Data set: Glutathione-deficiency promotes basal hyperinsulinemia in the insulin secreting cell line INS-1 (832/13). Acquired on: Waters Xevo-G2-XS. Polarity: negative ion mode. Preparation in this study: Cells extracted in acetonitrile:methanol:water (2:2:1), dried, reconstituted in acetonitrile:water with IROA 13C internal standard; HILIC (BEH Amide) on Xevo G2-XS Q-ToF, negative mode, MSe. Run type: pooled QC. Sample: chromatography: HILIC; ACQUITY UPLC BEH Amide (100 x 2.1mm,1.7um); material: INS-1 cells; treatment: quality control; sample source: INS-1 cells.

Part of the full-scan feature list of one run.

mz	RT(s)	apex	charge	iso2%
324.914	263	7.3e4	1	19
618.845	263	6.8e4	1	40
422.888	263	6.2e4	1	28
940.810	263	6.0e4	1	73
926.794	263	5.1e4	1	63
784.789	263	5.0e4	1	62
686.810	263	4.9e4	1	51
157.217	263	4.7e4	-	-
650.872	263	4.6e4	1	9
716.823	263	4.4e4	1	50
520.866	263	4.0e4	1	30
454.917	263	3.6e4	1	-
1078.723	263	3.6e4	1	84
1038.790	263	3.3e4	-	-
647.130	263	3.2e4	-	-
1024.770	263	3.0e4	1	74
451.309	263	2.9e4	-	-
814.800	263	2.9e4	1	57
1064.709	263	2.7e4	1	79
549.133	263	2.6e4	-	-
1040.787	263	2.5e4	1	32
636.856	263	2.2e4	-	-
846.829	263	2.1e4	1	15
1122.749	263	1.8e4	1	81
912.775	263	1.8e4	1	69
1162.687	263	1.6e4	1	82
734.834	263	1.6e4	-	-
437.115	263	1.4e4	-	-
833.881	263	1.3e4	1	63
832.812	263	1.3e4	-	-
1010.757	263	1.3e4	1	73
440.902	263	1.2e4	-	-
604.833	263	1.0e4	-	-
930.792	263	9.5e3	-	-
538.878	263	9.5e3	-	-
916.765	263	9.4e3	-	-
1108.733	263	9.3e3	1	85
819.868	263	8.8e3	-	-
702.810	263	7.9e3	-	-
1028.769	263	7.8e3	-	-
1014.738	263	7.6e3	-	-
1068.703	263	7.6e3	-	-
342.926	263	7.6e3	-	-
1180.694	263	7.6e3	1	44
633.113	263	6.6e3	-	-
1148.673	263	6.6e3	1	90
800.782	263	6.1e3	-	-
1140.772	263	5.7e3	-	-
1166.675	263	5.7e3	-	-
451.409	263	5.4e3	-	-
898.761	263	5.2e3	-	-
745.133	263	5.2e3	-	-
1016.742	263	5.2e3	-	-
882.767	264	9.4e4	1	70
451.135	264	8.2e4	-	-
441.974	264	7.6e4	1	24
539.951	264	7.2e4	1	32
980.744	264	6.4e4	1	78
353.288	264	5.7e4	1	6
637.928	264	3.8e4	1	37
748.851	264	3.2e4	1	10
735.907	264	3.0e4	1	51
59.014	264	2.4e4	-	-
356.942	264	2.4e4	1	-
552.896	264	2.4e4	1	9
525.935	264	2.2e4	-	-
1176.704	264	2.0e4	1	93
427.958	264	1.9e4	-	-
1136.768	264	1.7e4	1	92
984.742	264	1.5e4	1	23
721.888	264	1.5e4	-	-
623.913	264	1.4e4	-	-
944.807	264	1.1e4	1	18
590.840	264	9.3e3	-	-
335.930	264	9.1e3	-	-
818.790	264	9.0e3	-	-
622.835	264	8.9e3	-	-
720.814	264	7.9e3	-	-
527.933	264	7.5e3	-	-
1112.718	264	7.3e3	-	-
723.889	264	7.2e3	-	-
1074.754	264	6.7e3	1	82
931.859	264	6.4e3	1	70
1126.745	264	6.3e3	-	-
1172.729	264	6.0e3	1	86
918.759	264	5.6e3	-	-
139.975	264	5.5e3	-	-
966.730	264	4.0e4	1	-
343.997	264	2.0e4	1	21
886.763	264	1.7e4	1	20
588.834	264	1.5e4	-	-
1082.717	264	1.1e4	1	31
625.910	264	5.4e3	-	-
429.956	264	5.3e3	-	-
820.784	264	5.2e3	-	-
788.786	264	8.0e3	-	-
434.948	265	7.1e3	-	-
336.970	265	8.9e3	-	-
758.755	265	5.7e3	-	-
658.777	266	7.5e3	-	-
